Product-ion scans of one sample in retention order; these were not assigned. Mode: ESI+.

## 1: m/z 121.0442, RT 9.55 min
strong (>30%): 88.9526
medium (5-30%): 55.0030 59.0073 60.9874 62.9812 72.9866 75.0021 84.9608 86.9545 88.9810 90.9938 92.9946 93.0126 102.9960

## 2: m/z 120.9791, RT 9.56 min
strong (>30%): 88.9525
medium (5-30%): 56.9423 84.9595 89.0173 93.0131 95.9720 102.9715 103.0047 111.9791 120.9782
weak (<5%): 93.9717 103.9972

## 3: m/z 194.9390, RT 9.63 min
strong (>30%): 84.9606
medium (5-30%): 92.9984 107.0860 118.9449 130.9477 130.9669 145.0129 146.0693 147.0186 148.9581 160.9317 163.0163 176.9518 177.1433

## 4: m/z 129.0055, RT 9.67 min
strong (>30%): 84.9602 97.0041
medium (5-30%): 55.0521 56.9409 68.9823 79.0122 83.0102 85.0126 85.0223 94.9903 100.9329 109.0232
weak (<5%): 83.0481 101.9552

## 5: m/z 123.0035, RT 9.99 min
strong (>30%): 95.0101 123.0034
medium (5-30%): 90.9826 106.9812 107.0221 113.9708
weak (<5%): 56.9644 56.9742 83.9761 94.9542 105.9002 114.0108

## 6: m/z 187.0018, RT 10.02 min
strong (>30%): 55.0527 84.9594 138.9802
medium (5-30%): 58.9580 70.9801 108.9690 116.9281 124.9705 136.9720 136.9841 139.9532 142.9743 154.9707 159.9124

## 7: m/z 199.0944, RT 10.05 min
strong (>30%): 84.9597 150.9631
medium (5-30%): 96.9957 120.9554 122.9695 132.9494 135.0211 150.9996 166.9380 166.9595 166.9942 167.0305 180.9712 194.9388

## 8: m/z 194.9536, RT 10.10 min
strong (>30%): 84.9600 130.9653 133.0617 148.9563 162.9918 163.0596 185.9350
medium (5-30%): 57.0359 119.0106 149.0124 166.9318 174.9704 177.0302 177.0519

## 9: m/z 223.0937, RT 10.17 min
strong (>30%): 84.9609 172.9364 172.9590 190.9411 191.1038 198.9245 223.0920
medium (5-30%): 161.0371 173.9636 178.1059 178.1238 186.9685 204.9042 204.9442

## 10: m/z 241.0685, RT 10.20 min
strong (>30%): 241.0681
medium (5-30%): 156.9972 181.1207 208.9547 209.0376 223.0301 224.9120 225.9590
weak (<5%): 179.0936 208.9082 209.0186 211.1895 222.9752 223.0946

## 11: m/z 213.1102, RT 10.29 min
strong (>30%): 61.0080 84.9582 122.9677 124.9917 134.9404 163.0167 177.0313 213.1098
medium (5-30%): 104.9915 149.0000 162.9372 180.9467 180.9707 194.9113

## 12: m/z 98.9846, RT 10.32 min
strong (>30%): 58.9699 80.9731 82.9605 98.9853
medium (5-30%): 53.9375 54.9864 55.9809 59.9667 62.9540 69.9835 70.9813 74.9330 81.9612 89.9515

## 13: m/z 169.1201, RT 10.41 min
strong (>30%): 90.9476 106.9456 118.9204 119.0100 136.9306
medium (5-30%): 84.9599 88.9971 103.0164 106.9997 108.9691 108.9801 113.9400 122.9496 133.9351

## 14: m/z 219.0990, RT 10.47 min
strong (>30%): 84.9594 116.9865 140.9833 154.9738 168.9889 188.9186 219.0975
medium (5-30%): 113.9036 114.9847 138.9805 144.9130 160.9357 173.0452 186.9980

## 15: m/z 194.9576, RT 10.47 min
strong (>30%): 84.9598
medium (5-30%): 57.0525 103.0129 130.9475 133.0035 144.9253 144.9510 147.0233 148.9569 163.0167 176.9532
weak (<5%): 133.0504 162.9359 177.0306

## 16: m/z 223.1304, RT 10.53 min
strong (>30%): 89.0805 172.9556 175.0502 184.9894 186.9699 190.9106 190.9411 191.1024 202.9047 204.8763 204.9122 204.9798 209.0488 223.1307

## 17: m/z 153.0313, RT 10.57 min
strong (>30%): 88.9537 120.9796 153.0315
medium (5-30%): 116.9866 121.0451 122.9716 135.0219
weak (<5%): 84.9561 107.0234 121.0621 121.1637 122.0430 123.0061 124.9625

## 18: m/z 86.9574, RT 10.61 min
strong (>30%): 54.9466 56.9412 59.0055 69.0688 84.9603 86.9547

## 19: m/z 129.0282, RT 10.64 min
strong (>30%): 79.0137 97.0039
medium (5-30%): 56.9413 68.9833 83.0073 83.0170 84.9594 85.0208 118.9477
weak (<5%): 51.9388 76.9266 81.9655 89.0136 109.0238

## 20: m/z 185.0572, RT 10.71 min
strong (>30%): 84.9608 105.0088 122.9696 135.0206 136.9848 152.9796 166.9942
medium (5-30%): 85.0632 88.9522 111.0635 121.0031 124.9581 153.0388 166.8844

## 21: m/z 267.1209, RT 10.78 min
strong (>30%): 205.1098 216.9399 221.9050 267.1194
medium (5-30%): 84.9574 90.9864 170.9357 188.9703 190.9062 190.9273 193.0700 202.9410 216.9733 228.9636

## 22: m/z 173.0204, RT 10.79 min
strong (>30%): 124.9649
medium (5-30%): 58.9573 84.9601 98.9409 99.9702 106.9547 115.9513 121.0024 127.0086 134.9383 140.9577 149.9155 154.9739 156.0623

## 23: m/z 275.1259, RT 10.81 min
strong (>30%): 84.9568 161.1174 224.9072 224.9362 224.9723 226.9443 227.9129 230.9293 238.9648 242.9526 257.0244 257.0886 275.1260
medium (5-30%): 242.9881

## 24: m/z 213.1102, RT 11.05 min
strong (>30%): 84.9603 123.1143 180.9703 194.9071
medium (5-30%): 83.0230 133.0059 149.0403 150.9991 163.0143 177.0318 182.9838 183.0145 194.9295 213.1128

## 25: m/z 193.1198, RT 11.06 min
strong (>30%): 84.9603 131.0083 176.0351
medium (5-30%): 56.9654 78.9834 112.9928 115.9561 116.9304 134.9406 135.8983 143.0154 144.9460 174.9522 193.1206

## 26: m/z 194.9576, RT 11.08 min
strong (>30%): 84.9604
medium (5-30%): 103.0112 108.0852 118.9471 130.9084 130.9491 130.9640 136.0453 147.0199 148.9581 163.0138 176.9567 176.9912 177.0190

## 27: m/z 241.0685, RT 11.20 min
strong (>30%): 241.0676
medium (5-30%): 195.0228 208.9461 208.9794 208.9956 215.8925
weak (<5%): 85.1018 196.8935 209.0940 217.0424 223.0448 223.0774

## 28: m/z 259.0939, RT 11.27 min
strong (>30%): 64.9774 84.9593 180.9137 180.9482 181.0489 190.9387 194.9075 194.9438 196.9449 240.9563 242.0489 244.1167 259.0940
medium (5-30%): 87.0284

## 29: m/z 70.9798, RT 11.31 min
strong (>30%): 55.0185 58.9605 70.9820
weak (<5%): 53.2104

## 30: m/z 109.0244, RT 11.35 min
strong (>30%): 109.0246
medium (5-30%): 76.9277 79.0133 92.9501 93.9802 107.0098
weak (<5%): 76.9967 79.0586 94.0063

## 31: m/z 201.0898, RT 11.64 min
strong (>30%): 118.9170 124.9411 136.9314
medium (5-30%): 70.9785 84.9599 85.0626 86.9535 88.9522 108.9721 118.9632 126.9389 137.9483 152.9945 183.0054

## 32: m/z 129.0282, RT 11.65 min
strong (>30%): 84.9600 97.0040
medium (5-30%): 56.9421 68.9809 76.9987 79.0155 89.0176 95.9798 100.9315 109.0237 115.0125
weak (<5%): 55.0538 69.9826

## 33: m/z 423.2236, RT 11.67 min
strong (>30%): 423.2255
medium (5-30%): 177.1103 253.1167 312.9064 340.3560 342.9245 352.3516 414.1956
weak (<5%): 89.0575 210.9434 249.1404 359.4080 376.9182 391.0949

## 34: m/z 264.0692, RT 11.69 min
strong (>30%): 64.9755 84.9594 91.0557 109.0522 115.0747 124.0380 155.0148 199.9434 200.0492 217.9661 225.9323 232.1303 246.0514 264.0695

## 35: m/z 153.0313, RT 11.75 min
strong (>30%): 153.0300
medium (5-30%): 62.9816 88.9520 93.0139 102.9930 109.1015 120.9772 135.0227 135.1195
weak (<5%): 88.9357 123.0217 125.0623 134.9412 143.9506

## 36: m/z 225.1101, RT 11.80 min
strong (>30%): 84.9590 146.9565 181.0041 192.9365 204.9974
medium (5-30%): 58.9574 88.9805 118.9121 188.9388 189.0751 193.0407 199.8899 206.8994
weak (<5%): 193.0718

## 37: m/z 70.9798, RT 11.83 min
strong (>30%): 70.9808
weak (<5%): 50.0004

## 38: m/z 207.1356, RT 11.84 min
strong (>30%): 68.9839 84.9601 109.0627 113.9893 142.9822 158.9846 188.9376
medium (5-30%): 104.9626 134.9249 153.9323 174.9686 175.0300 188.9701 207.1346

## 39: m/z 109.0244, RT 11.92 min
strong (>30%): 109.0242
medium (5-30%): 76.9269 76.9983 79.0121 90.9866 92.9836 95.0081 102.0121
weak (<5%): 55.9312 84.9624

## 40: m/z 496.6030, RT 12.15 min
strong (>30%): 496.6017
medium (5-30%): 491.2852
weak (<5%): 397.2149 416.3564 448.2586 463.8430 464.8761 464.9834 465.0416 465.1858 478.1499 479.0147 481.0941 494.4240

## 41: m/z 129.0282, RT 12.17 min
strong (>30%): 79.0134 97.0053
medium (5-30%): 56.9415 68.9823 70.9842 72.9354 76.9951 83.0098 84.9576 85.0135 98.0950 100.9316 100.9520 109.0243

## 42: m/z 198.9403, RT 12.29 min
strong (>30%): 84.9591
medium (5-30%): 98.9866 122.9717 124.9400 135.0201 136.9877 138.9724 138.9845 148.9556 150.9988 160.9344 160.9852 166.9412 166.9597

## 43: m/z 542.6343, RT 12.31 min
strong (>30%): 542.6340
weak (<5%): 89.0565 323.6569 506.9460 510.1494 510.9850 521.2940

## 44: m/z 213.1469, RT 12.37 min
strong (>30%): 213.1462
medium (5-30%): 180.9550 180.9980 195.0417 204.9140
weak (<5%): 83.0193 152.9452 162.9350 174.9058 181.0489 186.1905 194.9069 194.9477 196.9745

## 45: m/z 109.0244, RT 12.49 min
strong (>30%): 109.0236
medium (5-30%): 79.0131 92.9852 95.0087
weak (<5%): 76.9274 85.9645 93.0350 101.0068 107.0093

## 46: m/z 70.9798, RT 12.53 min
strong (>30%): 70.9806 71.0492
weak (<5%): 71.0117 71.0854 71.1411 71.1596 71.3976

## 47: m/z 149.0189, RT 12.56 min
strong (>30%): 84.9598 116.9857
medium (5-30%): 149.0186
weak (<5%): 121.0077

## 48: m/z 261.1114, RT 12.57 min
strong (>30%): 228.9458 261.1123
medium (5-30%): 58.0664 113.0346 155.0692 190.0688 197.0182 212.9375 212.9540 216.1015 216.1394
weak (<5%): 104.0625 139.0730 202.9984

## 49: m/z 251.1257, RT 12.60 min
strong (>30%): 251.1257
medium (5-30%): 218.9469 219.0184
weak (<5%): 186.9880 204.9888 218.9063 218.9737 219.0510 223.0791 232.9535 233.0285 233.1503

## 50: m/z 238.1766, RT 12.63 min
strong (>30%): 84.9599 133.1001 160.9408 173.9571 174.0062 188.9057 193.9288 205.9610 220.0807 225.0778 238.1745
medium (5-30%): 160.9089 187.9712 191.9706

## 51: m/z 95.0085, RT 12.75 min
strong (>30%): 95.0078
medium (5-30%): 62.9452 64.9968 76.9995 82.9602 85.9630 92.9939 93.0060
weak (<5%): 77.0504

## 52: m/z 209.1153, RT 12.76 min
strong (>30%): 68.9928 84.9614 114.9853 132.9596 145.0134 150.0621 156.9525 162.9757 176.9307 176.9622 177.0438 178.9139
medium (5-30%): 149.1337 172.9553

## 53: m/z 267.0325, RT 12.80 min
strong (>30%): 59.0470 71.0485 98.9829 171.0302 187.0476 188.9416 188.9646 195.9109 198.9373 202.9760 216.9416 216.9725 221.9302 235.0634

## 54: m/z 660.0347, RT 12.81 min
strong (>30%): 660.0383
weak (<5%): 419.6672 577.7863 591.1299 608.0959 614.3192 628.3081 639.0298 643.0066 645.3503 645.7845 650.8907 652.7643 652.8697

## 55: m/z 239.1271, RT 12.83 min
strong (>30%): 59.0501 92.0470 99.0831 105.0334 116.9331 123.0801 160.9949 162.8934 163.0762 176.9432 178.9573 188.9796 192.9377 206.9812

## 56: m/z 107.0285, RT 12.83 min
strong (>30%): 107.0287
medium (5-30%): 89.0205 97.9546
weak (<5%): 54.9533 59.0063 74.9307 75.0089 84.9588 98.8734

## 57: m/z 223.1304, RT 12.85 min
strong (>30%): 132.0915 149.0199 157.9954 161.0199 161.0340 164.9413 172.9348 172.9508 177.0371 177.0547 179.0339 190.9399 190.9809 223.1266

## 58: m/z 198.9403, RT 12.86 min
strong (>30%): 84.9596 137.0351 150.9982
medium (5-30%): 83.0848 88.9776 91.0024 111.0421 121.0976 134.9421 136.9600 151.0636 163.0733 167.0453 195.0622

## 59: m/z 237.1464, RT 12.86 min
strong (>30%): 186.9694 190.9449 218.9358 237.1437
medium (5-30%): 84.9607 126.9452 135.0195 136.0916 160.9016 163.9259 187.1006 188.9689 192.9406 218.9976

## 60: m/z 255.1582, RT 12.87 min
strong (>30%): 84.9596 95.0471 147.1146 148.9342 183.9264 191.0017 192.1001 193.0880 193.1027 204.9764 206.9509 207.0681 223.1275 255.1557

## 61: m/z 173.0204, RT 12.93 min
strong (>30%): 84.9604 106.9519 124.9644 154.9743
medium (5-30%): 57.0313 67.9347 69.0016 71.0485 96.9209 123.0081 129.9378 141.0290 142.9733 145.0345

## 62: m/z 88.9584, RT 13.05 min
strong (>30%): 56.9412 57.0654 58.0350 60.9859 61.0305 71.9298
medium (5-30%): 56.9628 60.9499

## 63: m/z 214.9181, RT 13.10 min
strong (>30%): 84.9589 140.9173 170.9263
medium (5-30%): 58.0713 108.9595 118.9638 131.9071 137.0953 151.0591 164.9426 166.9763 179.0853 182.0739 196.1682

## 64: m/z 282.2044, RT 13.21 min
strong (>30%): 282.2045
medium (5-30%): 236.0052
weak (<5%): 99.0462 231.9787 243.9177 245.9814 249.9231 250.1710 250.8358 252.7993 258.9190 263.9763 264.9878 278.7675

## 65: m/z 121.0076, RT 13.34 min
strong (>30%): 88.9522 121.0070
medium (5-30%): 64.9757 72.9841 83.0102 89.0166 90.9965 93.0115 110.9457 111.9855
weak (<5%): 77.0170 91.0315 107.0251

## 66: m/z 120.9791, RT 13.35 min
strong (>30%): 88.9526 120.9792
medium (5-30%): 89.0176 89.9385 103.0048 103.0354
weak (<5%): 61.0382 63.0721 72.9359 102.9662

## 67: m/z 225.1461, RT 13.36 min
strong (>30%): 57.0691 84.9597 88.9514 112.9565 163.0323 169.9109 174.9618 192.9442 193.0054 208.0293
medium (5-30%): 149.1590 151.1110 189.0083 209.0287

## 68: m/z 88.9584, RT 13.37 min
strong (>30%): 50.9703 56.9419 57.0683 58.9712 61.0288 66.9815 82.9638
medium (5-30%): 50.9981 60.9837 72.0386 78.9884 81.9655
weak (<5%): 59.0023

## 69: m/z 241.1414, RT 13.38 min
strong (>30%): 83.0213 84.9598 176.9981 190.9413 209.1134 224.0635
medium (5-30%): 88.9760 107.0446 148.9213 178.9150 192.9330 207.0337 207.0480 241.1436

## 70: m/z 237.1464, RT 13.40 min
strong (>30%): 84.9590 121.0291 163.0416 172.9863 186.9753 190.9413 192.9371 207.0688 218.9356 218.9580 237.1465
medium (5-30%): 112.0823 200.9593 216.9653

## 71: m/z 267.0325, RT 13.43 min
strong (>30%): 59.0470 109.1045 121.0995 163.0106 197.9082 216.9395 220.9556 230.1405 231.1755 241.8997 249.9157
medium (5-30%): 84.9602 170.9311 223.1469

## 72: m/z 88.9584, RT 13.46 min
strong (>30%): 58.9684 60.9749 60.9867 72.9851 76.0125
medium (5-30%): 56.9409 58.9578 59.0056 86.9504
weak (<5%): 87.1156

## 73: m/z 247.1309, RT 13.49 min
strong (>30%): 57.0689 62.9516 84.9591 113.0277 140.9123 170.9270 183.0682 190.0286 193.0109 196.9362 209.9342 214.9163 228.9305 247.1285

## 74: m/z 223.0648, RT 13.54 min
strong (>30%): 207.0327
medium (5-30%): 71.0494 78.9988 129.9187 136.9234 144.9353 146.9774 149.0232 167.0739 172.9354 175.8953 176.9890 191.0079 191.0321

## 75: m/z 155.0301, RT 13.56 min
strong (>30%): 123.0042 155.0307
medium (5-30%): 61.0382 75.0008 95.0103 131.9513
weak (<5%): 57.0338 84.9560 105.0338 119.0873 122.9283 126.9609 137.0076 145.9850

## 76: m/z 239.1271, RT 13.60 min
strong (>30%): 239.1261
medium (5-30%): 163.0725 207.0606
weak (<5%): 59.0482 206.9627 206.9856 220.9649 221.1110

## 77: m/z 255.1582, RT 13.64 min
strong (>30%): 255.1578
medium (5-30%): 57.0704 222.9265 222.9669 222.9969 223.0267
weak (<5%): 129.0912 148.0706 194.9605 197.0621 204.9611 205.0611 237.0137 239.0994

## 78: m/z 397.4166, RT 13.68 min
strong (>30%): 397.4159
medium (5-30%): 364.9830
weak (<5%): 148.0820 349.0285 350.9374 351.1531 358.4269 360.9273 365.0146 365.0455 365.0790 365.1662 366.3729 389.3370

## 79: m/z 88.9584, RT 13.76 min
strong (>30%): 56.9628 59.0478 60.9870 67.9738 74.9829 75.0117 86.9530
medium (5-30%): 56.9420 61.0083 61.0245 78.9853 80.0017

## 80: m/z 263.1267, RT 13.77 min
strong (>30%): 92.0236 198.9401
medium (5-30%): 56.9679 74.0584 84.9594 105.0670 123.0827 163.1073 182.1265 212.9971 227.0367 230.9973 231.0204 263.1259

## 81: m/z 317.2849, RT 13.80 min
strong (>30%): 317.2848
medium (5-30%): 261.0716 280.9379 299.9328
weak (<5%): 253.0719 270.9030 285.0111 285.0905 285.9264 298.9405 299.0241 299.1856 300.1819 300.9625

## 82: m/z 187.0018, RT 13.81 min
strong (>30%): 67.0531 84.9591 138.9806 168.9895
medium (5-30%): 108.9689 111.0649 122.9487 124.9632 128.9657 142.9435 144.0825 154.9228 154.9732 155.0390

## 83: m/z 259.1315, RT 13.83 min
strong (>30%): 259.1307
medium (5-30%): 194.9358 212.9659 226.9182 226.9620 227.0416 227.9479 243.1446
weak (<5%): 195.0566 199.0132 212.9211 224.0634 227.1849 241.8115

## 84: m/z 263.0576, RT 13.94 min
strong (>30%): 57.0683 70.9786 74.0618 77.0183 84.9593 127.1125 134.9665 141.9860 167.0912 198.9402 210.9865 218.9452 242.8981
medium (5-30%): 260.0720

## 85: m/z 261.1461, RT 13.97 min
strong (>30%): 183.0696 199.0633 261.1458
medium (5-30%): 84.9564 109.0124 112.9900 139.0441 149.0253 162.9304 185.0491 196.9394 199.0224 209.9290 210.9290

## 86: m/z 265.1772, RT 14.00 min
strong (>30%): 265.1776
medium (5-30%): 233.9498
weak (<5%): 202.9978 214.9180 215.0573 225.1419 228.9658 232.8920 232.9527 233.0284 233.0644 247.9234 248.9682 256.0299

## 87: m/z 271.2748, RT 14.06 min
strong (>30%): 271.2757
medium (5-30%): 133.0990 238.0114 238.9513 238.9657 239.1032
weak (<5%): 71.0471 119.9794 183.0259 202.9836 211.1742 239.0030 240.2308 253.2087

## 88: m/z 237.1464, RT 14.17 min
strong (>30%): 81.0680 84.9596 137.0475 172.9367 172.9553 190.9407 216.9430 218.9364 219.1748
medium (5-30%): 68.9813 160.9956 172.9862 182.9238 186.9982

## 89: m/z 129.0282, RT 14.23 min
strong (>30%): 129.0302
medium (5-30%): 97.0047 109.0239
weak (<5%): 73.0633 84.9581 95.0067 100.9325 100.9515 111.1167

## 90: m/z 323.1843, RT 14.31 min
strong (>30%): 323.1842
medium (5-30%): 259.0253 290.9293 291.1088
weak (<5%): 259.1150 276.9832 291.1875 297.9188 301.0226 305.9132 306.9059 308.1054 314.0151 314.3832

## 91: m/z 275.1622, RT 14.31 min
strong (>30%): 275.1603
medium (5-30%): 84.9589 88.0694 141.0184 141.0410 166.8742 170.9397 178.9664 198.9400 210.9279 211.9245 230.9323 244.9781 256.2625

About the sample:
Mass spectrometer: 6545 Q-TOF LC/MS
Sample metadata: run type: blank
Title: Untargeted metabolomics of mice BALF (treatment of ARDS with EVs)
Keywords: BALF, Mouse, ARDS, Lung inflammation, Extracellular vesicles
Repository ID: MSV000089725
